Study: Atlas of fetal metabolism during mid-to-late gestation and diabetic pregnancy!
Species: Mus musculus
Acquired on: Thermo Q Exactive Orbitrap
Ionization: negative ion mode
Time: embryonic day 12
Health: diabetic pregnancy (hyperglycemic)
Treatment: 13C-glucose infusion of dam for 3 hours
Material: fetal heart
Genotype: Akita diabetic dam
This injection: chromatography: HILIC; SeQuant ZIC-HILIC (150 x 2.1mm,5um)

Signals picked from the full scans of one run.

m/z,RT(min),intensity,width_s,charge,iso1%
526.826,18.40,1.1e5,34,-,-
368.382,18.40,9.6e4,37,2,72
293.919,18.40,9.1e4,27,-,-
760.749,18.40,8.1e4,34,-,-
183.024,18.40,6.7e4,27,-,-
838.055,18.40,6.3e4,27,-,-
168.972,18.40,6.0e4,27,-,-
183.983,18.40,6.0e4,17,-,-
256.926,18.40,5.9e4,23,-,-
270.942,18.40,5.8e4,23,-,-
250.939,18.40,5.5e4,27,-,-
719.260,18.40,5.3e4,30,-,-
202.951,18.40,4.7e4,17,-,-
270.978,18.40,4.2e4,20,-,-
389.876,18.40,4.0e4,20,-,-
180.960,18.40,4.0e4,17,-,-
739.257,18.40,3.9e4,27,-,-
383.888,18.40,3.8e4,27,-,-
205.006,18.40,3.5e4,20,-,-
449.859,18.40,3.4e4,34,-,-
182.993,18.40,3.1e4,58,-,-
199.954,18.40,3.0e4,20,-,-
621.813,18.40,2.9e4,24,-,-
399.883,18.40,2.8e4,30,-,-
769.768,18.40,2.7e4,20,-,-
158.987,18.40,2.5e4,17,-,-
180.925,18.40,2.4e4,17,-,-
147.961,18.46,2.0e5,27,-,-
188.909,18.46,1.8e5,20,-,-
122.962,18.46,1.7e5,23,-,-
165.972,18.46,1.3e5,27,-,-
122.970,18.46,1.1e5,30,-,-
188.969,18.46,1.1e5,17,-,-
166.932,18.46,1.0e5,27,-,-
164.977,18.46,8.7e4,30,-,-
182.935,18.46,8.5e4,102,-,-
749.758,18.46,8.3e4,30,-,-
228.940,18.46,7.9e4,23,-,-
162.936,18.46,7.5e4,20,-,-
613.296,18.46,7.5e4,34,-,-
131.966,18.46,7.4e4,30,-,-
122.972,18.46,7.0e4,27,-,-
184.938,18.46,6.8e4,20,-,-
950.685,18.46,6.8e4,27,-,-
84.989,18.46,6.4e4,37,-,-
81.990,18.46,6.3e4,37,-,-
686.273,18.46,5.9e4,30,-,-
163.993,18.46,5.6e4,27,-,-
852.713,18.46,5.3e4,13,-,-
188.973,18.46,4.6e4,20,-,-
206.916,18.46,4.6e4,23,-,-
122.975,18.46,4.5e4,24,-,-
789.735,18.46,4.4e4,27,-,-
165.013,18.46,4.2e4,23,-,-
184.932,18.46,3.9e4,23,-,-
122.957,18.46,3.9e4,23,-,-
228.977,18.46,3.4e4,13,-,-
144.954,18.46,3.3e4,34,-,-
143.990,18.46,3.1e4,23,-,-
864.713,18.46,2.2e4,27,-,-
122.952,18.52,2.2e5,20,-,-
100.997,18.52,2.0e5,10,-,-
122.983,18.52,1.8e5,17,-,-
228.895,18.52,8.9e4,20,-,-
166.934,18.52,7.6e4,27,-,-
101.012,18.52,7.1e4,41,-,-
228.972,18.52,7.1e4,20,-,-
100.998,18.52,6.9e4,17,-,-
189.007,18.52,6.8e4,27,-,-
166.981,18.52,6.5e4,20,-,-
184.941,18.52,5.8e4,30,-,-
188.869,18.52,5.5e4,20,-,-
140.960,18.52,5.3e4,27,-,-
166.962,18.52,5.2e4,27,-,-
160.963,18.52,4.5e4,57,-,-
140.932,18.52,4.3e4,23,-,-
99.005,18.52,4.0e4,44,-,-
144.956,18.52,3.4e4,27,-,-
878.704,18.52,2.8e4,27,-,-
237.133,18.52,1.9e4,628,-,-
620.781,18.57,9.4e4,14,-,-
726.745,18.57,8.3e4,14,-,-
673.763,18.57,8.2e4,24,-,-
100.958,18.57,6.8e4,20,-,-
567.799,18.57,6.6e4,14,-,-
246.961,18.57,1.5e4,27,-,-
456.833,18.63,2.1e5,17,-,-
375.868,18.63,2.1e5,13,-,-
100.995,18.63,2.0e5,27,-,-
628.768,18.63,1.9e5,13,-,-
355.872,18.63,1.7e5,17,-,-
522.804,18.63,1.6e5,13,-,-
100.974,18.63,1.4e5,24,-,-
840.697,18.63,1.3e5,17,-,-
500.823,18.63,8.5e4,13,-,-
562.797,18.63,7.7e4,13,-,-
318.921,18.63,4.0e4,13,-,-
293.898,18.63,4.0e4,24,-,-
311.168,18.63,2.3e4,220,-,-
538.778,18.69,1.1e5,14,-,-
383.855,18.69,8.6e4,14,-,-
212.957,18.69,8.2e4,24,-,-
182.990,18.69,7.9e4,54,-,-
372.877,18.69,6.4e4,17,-,-
328.887,18.69,4.7e4,17,-,-
253.905,18.69,4.6e4,27,-,-
394.859,18.69,4.4e4,17,-,-
418.838,18.69,3.3e4,13,-,-
278.929,18.69,3.3e4,27,-,-
352.867,18.69,3.0e4,13,-,-
359.869,18.69,2.6e4,17,-,-
178.933,18.74,1.7e5,34,-,-
146.985,18.74,1.5e5,34,-,-
116.972,18.74,1.2e5,20,-,-
472.806,18.74,1.2e5,14,-,-
554.752,18.74,9.2e4,13,-,-
516.796,18.74,6.6e4,17,-,-
532.770,18.74,6.6e4,17,-,-
782.654,18.74,5.2e4,13,-,-
266.913,18.74,4.9e4,30,-,-
410.833,18.74,4.8e4,20,-,-
434.812,18.74,4.7e4,17,-,-
184.987,18.74,3.2e4,195,-,-
182.900,18.74,1.9e4,44,-,-
570.726,18.80,8.2e4,27,-,-
488.781,18.80,7.5e4,20,-,-
388.851,18.80,6.8e4,20,-,-
116.953,18.80,6.7e4,13,-,-
138.934,18.80,4.5e4,17,-,-
450.786,18.80,4.4e4,31,-,-
216.930,18.80,4.2e4,44,-,-
368.841,18.80,4.2e4,24,-,-
692.663,18.80,4.1e4,17,-,-
488.807,18.80,3.2e4,24,-,-
830.576,18.80,2.5e4,41,-,-
180.988,18.80,2.2e4,41,-,-
510.788,18.80,1.8e4,14,-,-
548.744,18.86,7.3e4,34,-,-
138.958,18.86,7.2e4,30,-,-
158.949,18.86,6.2e4,34,-,-
504.755,18.86,6.0e4,34,-,-
344.861,18.86,3.0e4,24,-,-
309.872,18.86,3.0e4,20,-,-
670.682,18.86,2.5e4,34,-,-
572.724,18.86,1.7e4,31,-,-
180.931,18.86,1.3e4,24,-,-
382.817,18.91,2.4e5,31,-,-
464.762,18.91,2.0e5,37,-,-
161.956,18.91,1.5e5,34,-,-
187.933,18.91,1.5e5,34,-,-
404.825,18.91,1.4e5,27,-,-
106.992,18.91,1.0e5,34,-,-
244.931,18.91,9.4e4,27,-,-
426.807,18.91,8.6e4,27,-,-
203.907,18.91,7.3e4,27,-,-
269.879,18.91,7.0e4,24,-,-
586.700,18.91,6.1e4,41,-,-
116.941,18.91,5.8e4,20,-,-
284.885,18.91,5.2e4,27,-,-
163.935,18.91,4.4e4,31,-,-
159.964,18.91,4.3e4,27,-,-
504.781,18.91,4.2e4,30,-,-
220.921,18.91,4.2e4,27,-,-
100.963,18.91,3.7e4,34,-,-
566.716,18.91,3.5e4,37,-,-
180.951,18.91,3.4e4,34,-,-
366.869,18.91,3.3e4,24,-,-
115.015,18.91,2.9e4,27,-,-
238.888,18.91,2.8e4,31,-,-
526.762,18.91,2.7e4,37,-,-
196.925,18.91,2.4e4,30,-,-
139.992,18.91,2.2e4,20,-,-
203.928,18.91,2.1e4,24,-,-
198.961,18.91,2.1e4,24,-,-
428.805,18.91,1.9e4,14,-,-
116.944,18.97,2.1e5,34,-,-
222.923,18.97,2.1e5,34,-,-
278.851,18.97,2.0e5,24,-,-
398.791,18.97,1.9e5,48,-,-
238.897,18.97,1.4e5,27,-,-
97.982,18.97,1.3e5,34,-,-
141.972,18.97,1.2e5,34,1,18
442.781,18.97,1.1e5,34,-,-
177.930,18.97,1.1e5,24,-,-
116.974,18.97,1.1e5,17,-,-
360.796,18.97,1.1e5,41,-,-
300.859,18.97,9.3e4,27,-,-
382.843,18.97,8.7e4,24,-,-
285.853,18.97,8.4e4,24,-,-
125.003,18.97,8.3e4,34,-,-
242.894,18.97,7.3e4,27,-,-
160.927,18.97,7.0e4,27,-,-
138.923,18.97,6.6e4,20,-,-
134.969,18.97,6.4e4,37,-,-
466.760,18.97,6.4e4,41,-,-
602.674,18.97,5.9e4,44,-,-
482.734,18.97,5.7e4,58,-,-
376.809,18.97,5.2e4,14,-,-
240.856,18.97,5.0e4,20,-,-
98.947,18.97,4.9e4,24,-,-
306.866,18.97,4.9e4,27,-,-
138.935,18.97,4.9e4,27,-,-
384.815,18.97,4.9e4,34,-,-
400.788,18.97,4.9e4,54,-,-
160.941,18.97,4.7e4,27,-,-
194.907,18.97,4.6e4,24,-,-
664.674,18.97,3.9e4,44,-,-
686.656,18.97,3.9e4,34,-,-
116.967,18.97,3.9e4,17,-,-
360.835,18.97,3.8e4,27,-,-
85.010,18.97,3.7e4,30,-,-
119.000,18.97,3.7e4,27,-,-
174.923,18.97,3.6e4,24,-,-
626.718,18.97,3.4e4,37,-,-
642.692,18.97,3.3e4,47,-,-
179.909,18.97,3.2e4,20,-,-
224.882,18.97,2.9e4,20,-,-
114.979,18.97,2.8e4,24,-,-
224.921,18.97,2.8e4,27,-,-
341.819,18.97,2.8e4,27,-,-
406.822,18.97,2.8e4,24,-,-
301.827,18.97,2.8e4,17,-,-
846.548,18.97,2.7e4,34,-,-
550.742,18.97,2.7e4,31,-,-
134.924,18.97,2.5e4,37,-,-
138.990,18.97,2.1e4,20,-,-
553.727,18.97,2.1e4,31,-,-
240.895,18.97,2.1e4,20,-,-
203.911,18.97,2.1e4,14,-,-
181.946,18.97,1.9e4,20,-,-
259.878,18.97,1.7e4,44,-,-
407.791,18.97,1.6e4,31,-,-
74.972,18.97,1.4e4,27,-,-
254.871,19.03,2.2e5,24,-,-
420.799,19.03,2.1e5,30,-,-
480.736,19.03,1.5e5,58,-,-
338.814,19.03,1.4e5,24,-,-
115.974,19.03,1.3e5,31,-,-
458.755,19.03,1.0e5,54,-,-
414.765,19.03,9.5e4,65,-,-
398.817,19.03,8.9e4,27,-,-
294.825,19.03,7.9e4,24,-,-
564.718,19.03,7.8e4,44,-,-
520.754,19.03,6.8e4,61,-,-
422.796,19.03,6.8e4,27,-,-
138.921,19.03,6.0e4,37,-,-
183.028,19.03,5.4e4,54,-,-
256.869,19.03,5.4e4,20,-,-
138.946,19.03,4.9e4,27,-,-
182.897,19.03,4.4e4,75,-,-
194.948,19.03,4.3e4,79,-,-
182.995,19.03,4.2e4,17,-,-
220.848,19.03,4.2e4,20,-,-
416.763,19.03,3.8e4,58,-,-
360.861,19.03,3.8e4,20,-,-
182.903,19.03,3.7e4,24,-,-
400.815,19.03,3.6e4,20,-,-
702.629,19.03,3.3e4,44,-,-
444.779,19.03,3.2e4,41,-,-
130.974,19.03,3.2e4,34,-,-
202.917,19.03,3.1e4,37,-,-
121.965,19.03,3.0e4,27,-,-
97.963,19.03,2.9e4,30,-,-
724.611,19.03,2.8e4,34,-,-
124.964,19.03,2.7e4,20,-,-
150.982,19.03,2.5e4,31,-,-
204.878,19.03,2.5e4,24,-,-
588.698,19.03,2.3e4,34,-,-
522.752,19.03,2.2e4,55,-,-
604.672,19.03,2.1e4,41,-,-
824.566,19.03,2.1e4,44,-,-
202.900,19.03,2.1e4,24,-,-
340.812,19.03,2.0e4,34,-,-
243.904,19.03,1.9e4,27,-,-
864.521,19.03,1.9e4,34,-,-
604.736,19.03,1.7e4,51,-,-
72.975,19.08,7.0e4,34,-,-
160.970,19.08,6.2e4,37,-,-
116.963,19.08,6.2e4,30,-,-
156.938,19.08,4.5e4,86,-,-
198.934,19.08,3.7e4,27,-,-
618.647,19.08,3.6e4,54,-,-
620.710,19.08,3.2e4,55,-,-
648.700,19.08,3.1e4,37,-,-
154.935,19.08,2.8e4,24,-,-
325.846,19.08,2.7e4,24,-,-
536.702,19.08,2.5e4,44,-,-
95.994,19.08,2.2e4,27,-,-
236.899,19.08,2.1e4,24,-,-
544.734,19.08,1.7e4,37,-,-
878.497,19.08,1.7e4,37,-,-
159.005,19.14,6.0e4,41,-,-
542.736,19.14,4.3e4,58,-,-
460.753,19.14,3.7e4,54,-,-
582.691,19.14,3.2e4,54,-,-
72.971,19.14,2.8e4,27,-,-
704.628,19.14,1.9e4,27,-,-
666.672,19.14,1.8e4,27,-,-
786.611,19.14,1.7e4,31,-,-
558.710,19.19,4.1e4,58,-,-
520.729,19.19,3.7e4,47,-,-
680.648,19.19,3.0e4,51,-,-
620.645,19.19,1.8e4,51,-,-
660.664,19.19,1.6e4,41,-,-
619.678,19.19,1.4e4,31,-,-
720.601,19.19,1.4e4,44,-,-
570.700,19.19,1.2e4,24,-,-
182.956,19.25,6.4e4,222,-,-
580.693,19.25,6.1e4,58,-,-
561.713,19.25,2.2e4,37,-,-
740.585,19.25,2.0e4,47,-,-
862.523,19.25,1.9e4,37,-,-
611.692,19.25,1.9e4,24,-,-
569.701,19.25,1.3e4,34,-,-
856.514,19.25,1.2e4,30,-,-
726.609,19.25,1.2e4,17,-,-
840.540,19.31,1.8e4,31,-,-
500.745,19.31,1.6e4,27,-,-
622.681,19.31,1.3e4,31,-,-
508.731,19.31,1.1e4,27,-,-
498.708,19.36,3.4e4,58,-,-
538.699,19.36,1.2e4,31,-,-
577.687,19.36,9.3e3,20,-,-
718.603,19.42,2.0e4,47,-,-
91.030,19.42,1.2e4,73,-,-
126.055,19.42,8.6e3,69,-,-
598.665,19.48,2.2e4,41,-,-
696.621,19.48,1.9e4,51,-,-
552.676,19.48,1.5e4,34,-,-
550.723,19.48,1.3e4,27,-,-
636.619,19.48,1.3e4,24,-,-
401.783,19.48,1.1e4,20,-,-
221.181,19.48,9.7e3,31,-,-
496.710,19.53,8.1e4,58,-,-
438.770,19.53,5.8e4,55,-,-
474.729,19.53,5.7e4,51,-,-
376.770,19.53,4.1e4,55,-,-
596.666,19.53,3.7e4,51,-,-
574.684,19.53,2.6e4,27,-,-
538.726,19.53,2.3e4,44,-,-
674.640,19.53,2.2e4,27,-,-
514.682,19.53,2.0e4,34,-,-
634.621,19.53,1.7e4,34,-,-
560.708,19.53,1.5e4,41,-,-
818.559,19.53,1.3e4,34,-,-
576.682,19.53,1.2e4,17,-,-
720.665,19.53,1.2e4,17,-,-
698.619,19.53,1.1e4,24,-,-
436.772,19.59,1.5e5,58,-,-
374.772,19.59,1.1e5,58,-,-
536.728,19.59,5.0e4,55,-,-
512.683,19.59,3.8e4,41,-,-
430.738,19.59,3.7e4,51,-,-
658.666,19.59,2.8e4,54,-,-
636.685,19.59,2.5e4,31,-,-
182.997,19.59,2.3e4,51,-,-
612.640,19.59,1.8e4,27,-,-
184.968,19.59,1.3e4,20,-,-
614.637,19.59,1.2e4,20,-,-
620.675,19.59,1.0e4,24,-,-
476.727,19.65,2.4e4,44,-,-
396.795,19.65,1.8e4,34,-,-
638.683,19.65,1.4e4,34,-,-
432.736,19.65,1.4e4,27,-,-
238.884,19.65,1.2e4,21,-,-
116.967,19.65,1.1e4,17,-,-
514.709,19.65,1.0e4,20,-,-
372.793,19.65,8.3e3,27,-,-
314.850,19.70,2.8e4,34,-,-
518.733,19.70,9.2e3,20,-,-
132.966,19.70,8.4e3,83,-,-
340.829,19.76,2.0e4,31,-,-
272.837,19.76,1.8e4,34,-,-
336.808,19.76,1.6e4,34,-,-
392.773,19.76,1.3e4,31,-,-
276.895,19.76,1.2e4,35,-,-
480.779,19.76,9.0e3,28,-,-
232.904,19.82,4.8e4,38,-,-
254.862,19.82,4.7e4,41,-,-
182.980,19.82,2.5e4,38,-,-
376.799,19.82,2.5e4,41,-,-
380.821,19.82,2.3e4,38,-,-
182.943,19.82,1.9e4,62,-,-
178.902,19.82,1.9e4,217,-,-
498.735,19.82,1.7e4,41,-,-
365.966,19.82,1.6e4,41,-,-
294.851,19.82,1.5e4,34,-,-
420.814,19.82,1.5e4,28,-,-
394.774,19.82,1.3e4,14,-,-
303.966,19.82,1.2e4,28,-,-
403.922,19.82,1.2e4,31,-,-
103.997,19.82,1.1e4,207,-,-
312.829,19.82,1.1e4,14,-,-
358.837,19.82,1.1e4,180,-,-
496.752,19.82,1.0e4,31,-,-
354.818,19.82,9.9e3,18,-,-
502.759,19.82,9.1e3,24,-,-
184.989,19.88,2.1e4,24,-,-
190.891,19.88,1.7e4,41,-,-
324.855,19.88,1.5e4,31,-,-
